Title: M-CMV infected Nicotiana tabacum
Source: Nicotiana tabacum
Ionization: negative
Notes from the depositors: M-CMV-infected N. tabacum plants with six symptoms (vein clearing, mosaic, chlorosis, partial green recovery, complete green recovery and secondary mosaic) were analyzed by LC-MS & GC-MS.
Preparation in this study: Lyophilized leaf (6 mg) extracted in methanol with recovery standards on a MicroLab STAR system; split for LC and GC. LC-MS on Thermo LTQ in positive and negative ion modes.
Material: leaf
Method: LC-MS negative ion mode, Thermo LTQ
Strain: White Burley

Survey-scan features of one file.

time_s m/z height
219 217.0 8.4e2
219 865.3 8.1e2
219 314.3 6.5e2
219 379.2 6.5e2
219 309.2 6.3e2
220 444.4 1.9e3
220 443.2 1.0e3
220 806.5 1.0e3
220 461.4 9.7e2
220 926.3 8.1e2
220 785.3 6.6e2
220 698.3 3.0e3
220 895.5 1.8e3
220 859.1 1.2e3
220 884.0 1.1e3
220 856.8 1.1e3
220 916.2 9.7e2
220 291.1 8.4e2
220 948.2 7.3e2
220 407.2 6.9e2
220 894.9 6.8e2
221 111.2 1.8e3
221 251.2 1.2e3
221 289.1 1.1e3
221 293.1 7.3e2
221 221.0 3.8e3
221 446.4 1.7e3
221 688.3 1.6e3
221 222.2 1.3e3
221 258.4 1.1e3
221 602.3 8.6e2
221 402.8 6.7e2
222 603.1 2.1e3
222 720.3 1.4e3
222 837.4 1.2e3
222 941.9 6.5e2
222 207.2 6.5e2
222 350.4 1.9e3
222 851.2 1.2e3
222 517.2 1.1e3
222 304.9 7.6e2
222 634.6 7.1e2
222 388.3 6.4e2
223 481.3 4.1e3
223 488.5 2.8e3
223 542.5 1.2e3
223 426.4 9.9e2
223 655.4 8.7e2
223 507.3 6.2e2
223 651.9 1.7e3
223 463.3 1.0e3
223 266.5 1.0e3
223 648.9 8.7e2
223 627.4 6.6e2
224 819.3 1.5e3
224 326.2 7.6e2
224 438.5 6.5e2
224 606.7 6.4e2
224 206.9 1.9e3
224 714.3 1.1e3
224 471.3 7.9e2
224 509.4 7.7e2
224 552.6 6.5e2
224 341.2 2.3e3
224 339.2 1.8e3
224 280.8 1.4e3
224 891.1 1.3e3
224 278.7 9.7e2
224 317.5 9.4e2
224 425.1 9.3e2
224 209.1 9.2e2
224 429.1 9.1e2
224 342.2 8.2e2
224 224.1 7.9e2
224 525.0 6.9e2
224 487.3 6.3e2
224 307.1 6.2e2
225 803.4 5.8e3
225 405.4 1.7e3
225 267.0 1.4e3
225 236.3 1.4e3
225 371.2 1.3e3
225 396.0 1.2e3
225 350.8 8.2e2
225 82.4 8.2e2
225 315.8 7.9e2
225 400.4 7.7e2
225 364.3 7.5e2
225 374.9 7.4e2
225 417.2 1.4e3
225 379.2 6.9e2
225 334.9 6.6e2
225 344.3 6.4e2
225 338.3 6.3e2
226 321.1 3.2e3
226 178.3 1.6e3
226 502.0 8.8e2
226 435.0 8.3e2
226 238.3 8.3e2
226 328.3 7.3e2
226 654.5 7.0e2
226 694.8 6.7e2
226 312.3 6.4e2
226 707.0 6.3e2
226 516.7 4.2e3
226 517.5 2.3e3
226 938.2 2.3e3
226 236.9 1.7e3
226 519.2 1.4e3
226 434.5 1.1e3
226 424.2 9.0e2
226 406.3 8.0e2
227 293.1 1.2e3
227 786.4 1.0e3
227 337.0 8.0e2
227 399.2 7.9e2
227 588.5 6.4e2
227 387.2 2.4e3
227 461.4 9.0e2
227 356.7 8.7e2
227 334.7 7.8e2
227 462.5 7.1e2
227 576.5 7.1e2
227 660.9 6.5e2
227 437.3 6.5e2
227 290.2 6.2e2
228 852.4 3.0e3
228 415.2 1.6e3
228 533.2 1.1e3
228 327.2 1.0e3
228 444.4 9.7e2
228 416.4 7.7e2
228 983.4 7.4e2
228 536.3 6.9e2
228 640.9 6.3e2
228 331.0 6.3e2
228 453.4 4.0e3
228 821.1 3.9e3
228 775.5 3.1e3
228 254.2 1.9e3
228 313.0 1.1e3
228 363.2 1.0e3
228 720.4 8.1e2
228 278.3 6.7e2
228 522.2 6.2e2
229 819.3 2.1e3
229 325.2 1.7e3
229 281.4 1.6e3
229 698.3 1.4e3
229 857.3 4.8e3
229 341.3 2.1e3
229 96.2 1.5e3
229 652.0 1.3e3
229 878.6 1.2e3
229 685.7 8.8e2
229 329.2 8.0e2
229 442.7 7.9e2
229 441.1 7.6e2
229 864.3 7.1e2
229 900.5 7.0e2
229 282.2 6.7e2
229 978.3 6.4e2
229 895.4 6.3e2
230 160.2 1.5e3
230 417.1 1.2e3
230 339.2 1.9e3
230 551.2 6.2e2
231 317.6 1.2e3
231 856.8 8.7e2
231 600.2 7.0e2
231 335.1 6.5e2
231 793.4 3.2e3
231 357.2 2.6e3
231 474.7 2.5e3
231 636.4 1.9e3
231 452.6 1.9e3
231 413.8 1.1e3
231 338.8 8.5e2
231 451.2 8.3e2
231 497.0 8.1e2
231 513.2 7.7e2
231 559.0 7.4e2
231 612.2 6.5e2
232 391.3 3.3e3
232 412.4 2.6e3
232 739.1 2.1e3
232 413.1 2.0e3
232 475.2 1.5e3
232 432.1 1.4e3
232 632.4 1.3e3
232 535.3 8.9e2
232 433.2 7.8e2
232 483.1 7.0e2
232 453.3 4.6e3
232 343.3 1.2e3
232 285.2 1.1e3
232 206.2 1.1e3
232 650.0 9.3e2
232 429.3 8.9e2
232 782.6 6.6e2
232 597.4 6.5e2
233 288.2 2.5e3
233 162.0 2.1e3
233 188.0 1.3e3
233 233.1 9.4e2
233 521.2 8.0e2
233 356.5 1.4e3
233 537.4 9.9e2
233 543.8 7.9e2
233 317.0 6.9e2
233 378.8 6.2e2
234 222.3 1.9e3
234 449.3 1.7e3
234 472.4 1.6e3
234 827.4 1.5e3
234 537.6 1.1e3
234 312.2 1.1e3
234 586.5 8.6e2
234 286.7 7.5e2
234 308.9 7.2e2
234 430.4 6.6e2
234 404.4 6.4e2
234 231.0 1.2e3
234 659.1 1.1e3
234 212.1 1.1e3
234 304.8 6.7e2
234 437.2 6.3e2
235 111.2 3.4e3
235 314.9 1.4e3
235 258.8 1.0e3
235 350.4 8.9e2
235 456.7 7.8e2
235 683.1 7.6e2
235 510.1 6.6e2
235 297.2 2.1e3
235 733.3 1.8e3
235 272.6 1.2e3
235 533.8 7.7e2
235 278.3 7.4e2
236 277.2 1.4e3
236 445.1 1.3e3
236 264.2 1.1e3
236 194.1 8.3e2
236 502.3 7.3e2
236 349.0 6.4e2
236 681.8 6.3e2
236 388.9 8.9e2
236 542.9 8.0e2
236 608.4 6.9e2
236 443.9 6.4e2
237 481.2 3.4e3
237 424.8 2.5e3
237 468.5 1.8e3
237 419.1 7.4e2
237 639.2 6.7e2
237 347.0 6.6e2
237 803.4 1.6e3
237 312.9 1.2e3
237 390.8 1.0e3
237 314.4 9.2e2
237 542.6 8.7e2
237 370.6 8.4e2
237 310.8 8.3e2
237 342.3 7.9e2
237 364.7 7.6e2
237 471.5 7.4e2
238 357.1 4.3e3
238 300.3 1.4e3
238 192.2 1.3e3
238 435.0 6.8e2
238 570.6 6.6e2
238 601.5 2.1e3
238 217.1 8.8e2
238 458.2 6.9e2
238 624.9 6.7e2
238 476.4 6.3e2
238 704.6 6.3e2
239 837.3 1.7e3
239 266.3 1.1e3
239 286.4 1.0e3
239 287.3 7.9e2
239 298.2 7.1e2
239 457.0 6.9e2
239 622.9 6.5e2
239 785.4 1.8e3
239 400.7 1.2e3
239 412.8 1.0e3
239 572.5 8.9e2
239 469.3 8.6e2
239 536.4 8.3e2
239 202.1 7.4e2
239 736.2 6.6e2
240 369.2 4.5e3
240 849.5 1.4e3
240 577.5 1.3e3
240 841.4 1.2e3
240 489.3 1.0e3
240 412.3 9.7e2
240 578.6 8.8e2
240 863.4 8.1e2
240 368.4 7.7e2
240 398.7 7.6e2
240 377.2 6.9e2
240 265.1 2.0e3
240 806.5 1.4e3
240 818.7 9.9e2
240 317.4 9.4e2
240 533.3 8.5e2
240 595.4 6.8e2
240 366.9 6.5e2
240 657.9 6.5e2
240 495.2 6.4e2
241 634.5 3.1e3
241 314.1 7.0e2
241 503.1 6.6e2
241 106.3 3.0e3
241 389.4 1.1e3
241 258.5 1.0e3
241 248.0 8.9e2
241 252.2 8.7e2
241 388.4 7.8e2
241 323.1 7.4e2
241 744.8 7.1e2
242 254.5 2.8e3
242 190.2 1.3e3
242 387.1 1.2e3
242 291.2 8.2e2
242 423.1 7.5e2
242 889.1 7.1e2
242 538.7 7.1e2
242 375.2 6.4e2
242 624.6 6.4e2
242 474.4 4.4e3
242 790.4 1.3e3
242 391.2 1.1e3
242 451.3 1.1e3
242 393.3 1.0e3
242 407.8 7.1e2
242 439.3 6.7e2
242 645.2 6.2e2
243 608.0 1.3e3
243 577.2 1.3e3
243 491.3 1.1e3
243 623.5 8.1e2
243 456.4 7.3e2
243 557.3 6.5e2
243 835.3 6.4e2
243 437.0 6.4e2
243 347.3 6.2e2
243 110.1 9.2e2
243 500.2 8.1e2
243 263.1 6.8e2
243 833.1 6.5e2
244 722.0 4.4e3
244 517.3 2.1e3
244 323.3 1.4e3
244 394.5 1.2e3
244 492.4 8.4e2
244 417.5 8.1e2
244 265.1 3.1e3
244 326.3 1.3e3
244 220.3 1.2e3
244 285.3 9.4e2
244 348.9 9.3e2
244 293.0 7.8e2
244 564.6 6.8e2
244 967.4 6.7e2
244 505.3 6.6e2
245 264.3 1.9e3
245 651.3 1.0e3
245 408.9 7.7e2
245 380.5 7.5e2
245 331.2 6.5e2
245 535.3 1.5e3
245 470.4 1.5e3
245 303.3 1.2e3
245 324.2 7.5e2
245 769.5 7.4e2
245 340.3 7.3e2
245 516.5 6.8e2
245 555.6 6.6e2
245 715.7 6.3e2
245 461.4 6.3e2
246 328.9 9.6e2
246 282.3 9.2e2
246 380.8 6.5e2
246 399.1 6.9e2
246 381.9 6.8e2
246 407.0 6.6e2
246 476.5 6.3e2
246 348.2 6.3e2
247 272.9 1.4e3
247 347.0 7.8e2
247 334.2 7.7e2
247 350.8 6.7e2
247 307.2 6.5e2
247 432.4 6.3e2
247 334.7 1.4e3
247 388.1 7.7e2
247 484.5 7.2e2
